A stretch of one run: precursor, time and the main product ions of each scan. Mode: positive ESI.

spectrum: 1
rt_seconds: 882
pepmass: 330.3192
moz: [330.3162,302.8670,270.2698,269.2666,268.2633,258.8768,98.9845]
i: [2,3,2,61,100,3,15]

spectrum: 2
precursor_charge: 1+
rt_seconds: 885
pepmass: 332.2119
moz: [332.2124,322.8385,304.8642,303.8670,286.8543,285.8571,271.2723,270.2697,269.2667,268.2634,260.8746,259.8776,258.8767,240.2686,176.9888,100.9885,98.9845,91.0546]
i: [86,2,31,10,8,3,8,100,27,11,27,9,5,5,5,3,54,7]

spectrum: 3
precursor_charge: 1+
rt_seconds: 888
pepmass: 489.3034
moz: [489.3027,370.3887,362.7827,336.8039,264.0394,184.0735,89.0601]
i: [100,1,3,3,5,2,2]

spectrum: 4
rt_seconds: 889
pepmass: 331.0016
moz: [302.8669,270.2699,269.2668,268.2634,258.8769,176.9892,98.9846]
i: [9,11,100,14,7,2,29]

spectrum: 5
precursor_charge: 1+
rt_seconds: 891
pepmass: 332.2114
moz: [332.2124,304.8646,303.8667,286.8539,271.2731,270.2697,269.2667,268.2634,260.8747,259.8778,258.8775,242.8633,240.2671,190.9528,176.9890,98.9846,91.0546,67.0431]
i: [100,35,11,10,10,99,28,13,29,10,3,5,4,4,5,51,7,4]

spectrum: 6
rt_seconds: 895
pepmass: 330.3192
moz: [330.3169,302.8669,270.2699,269.2667,268.2634,258.8770,98.9846]
i: [3,5,4,78,100,4,21]

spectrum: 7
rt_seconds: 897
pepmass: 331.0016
moz: [302.8667,284.8566,270.2698,269.2668,268.2635,258.8772,176.9895,98.9846]
i: [7,2,10,100,15,7,3,28]

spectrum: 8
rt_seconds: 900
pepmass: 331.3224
moz: [302.8668,284.8561,270.2697,269.2667,268.2634,258.8770,240.8667,176.9891,174.9922,98.9846]
i: [14,4,23,100,15,13,2,5,2,50]

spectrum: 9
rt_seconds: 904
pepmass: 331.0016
moz: [302.8668,284.8559,270.2697,269.2667,268.2633,258.8773,176.9894,98.9846]
i: [8,2,11,100,16,8,2,30]

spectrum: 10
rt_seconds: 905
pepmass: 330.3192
moz: [330.3167,302.8671,270.2699,269.2668,268.2635,258.8774,98.9846]
i: [2,5,3,62,100,4,14]

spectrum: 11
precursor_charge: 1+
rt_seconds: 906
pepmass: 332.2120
moz: [332.2125,304.8643,303.8670,302.8663,286.8545,271.2729,270.2699,269.2667,268.2634,260.8746,259.8779,242.8633,240.2686,190.9530,176.9889,172.9429,98.9846,91.0545]
i: [100,34,12,4,11,10,99,28,11,29,10,4,6,5,4,4,47,5]

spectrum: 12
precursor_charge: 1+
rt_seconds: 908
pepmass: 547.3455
moz: [547.3436,421.1276,404.4567,342.8607,309.1466,274.8732,256.8609,228.0342,202.9194,89.0598,71.9005]
i: [100,2,2,2,2,18,2,2,2,3,2]

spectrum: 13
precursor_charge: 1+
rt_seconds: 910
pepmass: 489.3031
moz: [489.3037,474.9981,362.7824,264.0403,236.2817,200.1894,184.0741,170.1071,116.9098,89.0604,59.9786]
i: [100,2,5,2,2,1,3,2,1,1,1]

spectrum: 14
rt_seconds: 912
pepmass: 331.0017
moz: [302.8669,284.8557,270.2697,269.2667,268.2634,258.8771,98.9846]
i: [8,2,11,100,15,7,25]

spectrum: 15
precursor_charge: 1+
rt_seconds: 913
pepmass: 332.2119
moz: [332.2123,322.8386,304.8643,303.8666,302.8670,286.8539,271.2730,270.2698,269.2668,268.2633,260.8747,259.8779,258.8774,242.8634,240.2688,176.9893,98.9846,91.0543]
i: [98,3,35,13,3,10,8,100,32,11,30,9,3,4,5,4,51,5]

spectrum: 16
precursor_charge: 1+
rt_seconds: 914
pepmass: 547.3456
moz: [547.3430,491.1792,399.1107,274.8715,89.0602,67.0980]
i: [100,2,2,4,3,11]

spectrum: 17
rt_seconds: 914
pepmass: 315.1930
moz: [302.8672,301.8702,300.8686,284.8568,283.8604,282.8581,270.2690,269.2666,258.8775,257.8800,256.8788,254.2479,254.2117,238.8681,176.8680,174.9392,172.9425,90.9771]
i: [12,17,85,3,3,21,2,12,5,14,100,23,34,14,7,5,6,4]

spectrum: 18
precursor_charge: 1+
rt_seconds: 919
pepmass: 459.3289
moz: [459.3306,415.2264,365.7792,364.7802,359.1685,338.8004,267.1355,253.0176,129.0522,89.0604,84.0825]
i: [100,2,2,5,1,5,1,1,2,5,1]

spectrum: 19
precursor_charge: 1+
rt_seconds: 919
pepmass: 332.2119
moz: [332.2125,322.8391,304.8645,303.8675,286.8541,285.8573,271.2732,270.2698,269.2668,268.2637,260.8749,259.8785,258.8770,242.8633,240.2684,176.9889,98.9846,91.0546]
i: [100,3,37,13,10,3,9,99,29,12,31,8,4,4,5,5,49,5]

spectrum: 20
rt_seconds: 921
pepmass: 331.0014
moz: [302.8670,284.8561,270.2700,269.2667,268.2634,258.8771,176.9892,98.9846]
i: [9,2,11,100,14,6,2,29]

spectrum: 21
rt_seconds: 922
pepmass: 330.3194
moz: [330.3162,302.8669,270.2699,269.2667,268.2634,258.8771,98.9846]
i: [3,6,3,78,100,5,19]

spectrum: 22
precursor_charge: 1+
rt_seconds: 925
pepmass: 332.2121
moz: [332.2125,304.8646,303.8675,302.8666,286.8545,271.2728,270.2699,269.2668,268.2635,260.8748,259.8777,258.8770,242.8643,240.2690,176.9894,100.9887,98.9846,91.0547]
i: [100,33,11,3,9,10,100,29,11,30,11,3,4,4,4,3,46,5]

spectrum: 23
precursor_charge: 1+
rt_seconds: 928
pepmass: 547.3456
moz: [547.3405,386.8766,363.9513,274.8731,227.9632,152.1959,89.0605,81.9862]
i: [100,2,2,7,1,1,3,1]

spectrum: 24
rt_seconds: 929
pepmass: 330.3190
moz: [302.8670,270.2698,269.2667,268.2635,258.8772,98.9846]
i: [5,3,62,100,3,16]

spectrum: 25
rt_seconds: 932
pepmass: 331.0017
moz: [302.8669,284.8566,270.2701,269.2668,268.2634,258.8773,176.9891,98.9846]
i: [8,2,10,100,15,7,2,30]

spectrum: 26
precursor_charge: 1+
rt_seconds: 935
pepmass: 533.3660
moz: [533.3611,297.5490,190.7689,165.2902,115.7936,67.2411,52.3958]
i: [100,3,3,3,3,17,2]

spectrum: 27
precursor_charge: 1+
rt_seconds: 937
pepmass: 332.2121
moz: [332.2126,304.8647,303.8671,302.8667,286.8537,285.8571,271.2725,270.2700,269.2670,268.2634,260.8749,259.8779,258.8772,242.8633,240.2690,176.9892,98.9847,91.0547]
i: [100,36,13,3,9,3,9,99,26,12,28,9,4,4,4,4,53,5]

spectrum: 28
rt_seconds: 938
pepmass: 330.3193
moz: [302.8668,270.2697,269.2666,268.2633,258.8771,98.9846]
i: [4,3,61,100,3,15]

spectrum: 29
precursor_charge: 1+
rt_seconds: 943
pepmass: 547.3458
moz: [547.3519,274.8727,119.0862]
i: [100,15,2]

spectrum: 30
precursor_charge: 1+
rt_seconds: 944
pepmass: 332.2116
moz: [332.2126,304.8646,303.8670,302.8670,286.8540,285.8570,271.2732,270.2699,269.2667,268.2632,260.8748,259.8780,258.8779,242.8632,240.2684,176.9891,98.9846,91.0545]
i: [100,38,11,3,11,3,10,100,26,13,32,10,4,4,4,6,58,6]

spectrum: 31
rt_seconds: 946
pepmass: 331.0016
moz: [302.8670,284.8560,270.2698,269.2668,268.2635,258.8773,176.9891,98.9846]
i: [9,2,10,100,13,7,2,27]

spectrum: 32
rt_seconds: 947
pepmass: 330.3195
moz: [330.3167,302.8672,270.2700,269.2667,268.2634,258.8773,98.9846]
i: [2,4,2,62,100,4,15]

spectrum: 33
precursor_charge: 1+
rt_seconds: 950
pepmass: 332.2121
moz: [332.2126,322.8389,304.8646,303.8671,286.8543,285.8571,271.2726,270.2698,269.2669,268.2634,260.8747,259.8782,258.8770,242.8641,240.2687,176.9890,98.9846,91.0545]
i: [100,3,37,12,10,3,10,89,27,10,29,9,4,6,4,5,51,4]

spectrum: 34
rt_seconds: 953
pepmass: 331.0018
moz: [302.8669,284.8557,270.2699,269.2668,268.2634,258.8772,176.9895,98.9846]
i: [9,2,11,100,13,7,2,27]

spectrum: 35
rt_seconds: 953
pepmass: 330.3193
moz: [330.3156,302.8667,270.2699,269.2667,268.2634,258.8774,98.9846]
i: [3,5,3,78,100,4,23]

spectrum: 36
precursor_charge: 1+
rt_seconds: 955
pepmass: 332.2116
moz: [332.2123,322.8387,304.8645,303.8671,286.8540,285.8552,271.2724,270.2699,269.2667,268.2635,260.8748,259.8776,258.8771,242.8627,240.2681,176.9888,98.9846,91.0546]
i: [100,2,37,12,9,3,10,89,26,10,29,9,4,4,3,6,51,4]

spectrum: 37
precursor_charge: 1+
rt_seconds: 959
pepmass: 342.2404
moz: [342.2392,329.8313,304.8640,300.8684,282.2789,282.2429,280.2272,274.8723,271.8909,270.8762,266.8770,243.0844,233.8820,208.8769,95.0858,91.0581,81.0706,69.0707]
i: [70,5,4,6,21,100,11,18,12,4,5,10,4,5,6,5,4,5]

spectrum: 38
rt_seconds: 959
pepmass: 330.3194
moz: [302.8670,270.2697,269.2668,268.2635,258.8773,98.9847]
i: [5,3,67,100,4,17]

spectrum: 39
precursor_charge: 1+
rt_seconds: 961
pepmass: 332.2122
moz: [332.2124,322.8377,304.8646,303.8670,286.8541,285.8579,271.2728,270.2700,269.2668,268.2633,260.8748,259.8779,258.8772,242.8631,240.2683,176.9893,98.9846,91.0548]
i: [100,3,35,13,10,3,9,88,30,11,32,11,3,3,4,4,43,4]

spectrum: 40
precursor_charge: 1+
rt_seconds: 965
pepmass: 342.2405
moz: [342.2398,327.8501,304.8648,300.8695,296.2937,282.2790,282.2434,274.8710,271.8905,270.8780,266.8797,243.0847,240.2339,233.8810,95.0862,91.0581,81.0705,57.0706]
i: [55,4,3,11,5,19,100,20,15,6,4,11,4,4,3,7,3,6]

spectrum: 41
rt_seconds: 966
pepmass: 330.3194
moz: [330.3160,302.8671,270.2698,269.2668,268.2635,258.8777,98.9847]
i: [3,6,3,81,100,4,19]

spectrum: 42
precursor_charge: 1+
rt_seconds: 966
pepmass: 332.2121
moz: [332.2124,322.8382,304.8644,303.8676,286.8540,285.8587,271.2728,270.2698,269.2667,268.2639,260.8748,259.8774,258.8777,242.8640,240.2684,176.9890,98.9846,91.0543]
i: [100,3,35,11,8,3,7,87,26,9,29,9,4,5,3,5,43,3]

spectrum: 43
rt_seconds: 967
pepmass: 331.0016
moz: [302.8669,284.8561,270.2697,269.2668,268.2635,258.8772,176.9892,98.9846]
i: [8,3,10,100,15,7,2,26]

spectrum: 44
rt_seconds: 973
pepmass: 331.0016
moz: [302.8669,284.8555,270.2697,269.2667,268.2634,258.8771,176.9892,98.9845]
i: [9,2,10,100,15,8,2,27]

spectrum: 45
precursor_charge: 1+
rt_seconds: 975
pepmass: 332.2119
moz: [332.2124,322.8372,304.8646,303.8667,286.8532,285.8564,271.2724,270.2698,269.2668,268.2633,260.8748,259.8781,258.8770,242.8633,240.2684,176.9893,98.9846,91.0548]
i: [100,3,34,12,11,3,10,93,26,12,32,11,4,4,3,3,50,4]

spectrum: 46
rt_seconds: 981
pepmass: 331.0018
moz: [302.8669,284.8567,270.2698,269.2668,268.2633,258.8771,176.9890,98.9846]
i: [9,2,11,100,15,8,2,27]

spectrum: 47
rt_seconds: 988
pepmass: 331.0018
moz: [302.8670,284.8564,270.2697,269.2668,268.2635,258.8771,176.9893,98.9846]
i: [9,2,10,100,14,8,2,29]

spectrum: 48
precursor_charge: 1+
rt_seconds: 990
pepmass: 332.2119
moz: [332.2125,304.8647,303.8679,302.8671,286.8544,285.8572,271.2730,270.2699,269.2668,268.2639,260.8749,259.8775,258.8779,242.8645,240.2691,176.9891,98.9846,91.0546]
i: [100,38,12,3,9,3,8,90,26,10,34,11,4,4,3,4,51,4]

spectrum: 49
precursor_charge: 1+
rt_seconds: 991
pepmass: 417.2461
moz: [417.2465,400.8761,371.2403,293.3666,253.9633,221.0526,205.0201,149.0235,131.9373,111.1172,89.0601,69.0705,59.0499,57.0705]
i: [100,2,3,2,2,2,3,2,2,2,2,3,3,2]

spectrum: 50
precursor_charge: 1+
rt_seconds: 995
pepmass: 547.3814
moz: [483.1825,466.2921,274.8729,110.8655,89.0604]
i: [15,15,100,15,27]

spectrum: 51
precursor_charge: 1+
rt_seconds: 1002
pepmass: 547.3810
moz: [433.5289,274.8724,89.0603,71.0037]
i: [17,100,21,15]

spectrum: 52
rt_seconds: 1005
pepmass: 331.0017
moz: [302.8670,284.8571,270.2700,269.2669,268.2635,258.8773,176.9890,98.9847]
i: [10,2,10,100,14,9,2,27]

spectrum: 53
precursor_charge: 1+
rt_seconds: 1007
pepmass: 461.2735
moz: [461.2713,419.8178,389.2516,381.1993,371.2426,366.7787,359.0284,352.7972,340.7968,287.1469,264.7621,255.1570,229.1044,184.0735,161.9822,123.9799]
i: [100,1,7,3,4,2,7,2,2,2,1,1,2,2,1,1]

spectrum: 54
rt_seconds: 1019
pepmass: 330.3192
moz: [330.3177,302.8669,270.2695,269.2666,268.2633,258.8772,98.9846]
i: [2,4,3,62,100,4,15]

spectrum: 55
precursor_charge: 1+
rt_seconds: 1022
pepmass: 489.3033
moz: [489.2971,409.2289,362.7815,340.8541,336.8026,272.8702,264.0401,59.0500,57.0706]
i: [100,2,3,1,1,1,4,1,1]

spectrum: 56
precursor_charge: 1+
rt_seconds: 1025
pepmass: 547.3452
moz: [547.3517,384.7902,376.9242,274.8714,100.9768,89.0604,70.0939]
i: [100,2,2,9,2,4,2]

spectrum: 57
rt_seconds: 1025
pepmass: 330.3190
moz: [330.3172,302.8667,270.2698,269.2667,268.2635,258.8773,98.9846]
i: [3,7,4,83,100,5,20]

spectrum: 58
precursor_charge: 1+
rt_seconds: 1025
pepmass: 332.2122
moz: [332.2125,322.8383,304.8647,303.8673,286.8543,285.8556,271.2732,270.2700,269.2669,268.2630,260.8749,259.8779,258.8765,242.8637,240.2688,176.9887,98.9846,66.9520]
i: [100,3,35,11,11,4,9,93,26,10,30,11,4,5,3,4,53,4]

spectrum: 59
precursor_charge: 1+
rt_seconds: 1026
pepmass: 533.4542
moz: [277.9176,245.2529,85.0411,52.0400]
i: [100,75,74,70]

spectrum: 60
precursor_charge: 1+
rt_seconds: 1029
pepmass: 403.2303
moz: [403.2294,359.1368,345.1874,342.1885,341.1837,331.2098,323.1728,313.1987,297.1585,284.2664,283.2629,279.1470,266.8962,185.0814,157.0131,129.0185,110.9595,69.0705]
i: [100,6,2,3,12,3,10,5,3,8,32,3,3,8,5,10,2,1]

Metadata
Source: Vulcanidas insolatus
Mass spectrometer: Q Exactive
Preparation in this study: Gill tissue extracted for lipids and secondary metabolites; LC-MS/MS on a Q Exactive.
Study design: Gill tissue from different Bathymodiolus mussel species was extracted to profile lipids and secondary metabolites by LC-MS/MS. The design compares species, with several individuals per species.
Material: gill tissue
Study: Bathymodiolus comp
Accession: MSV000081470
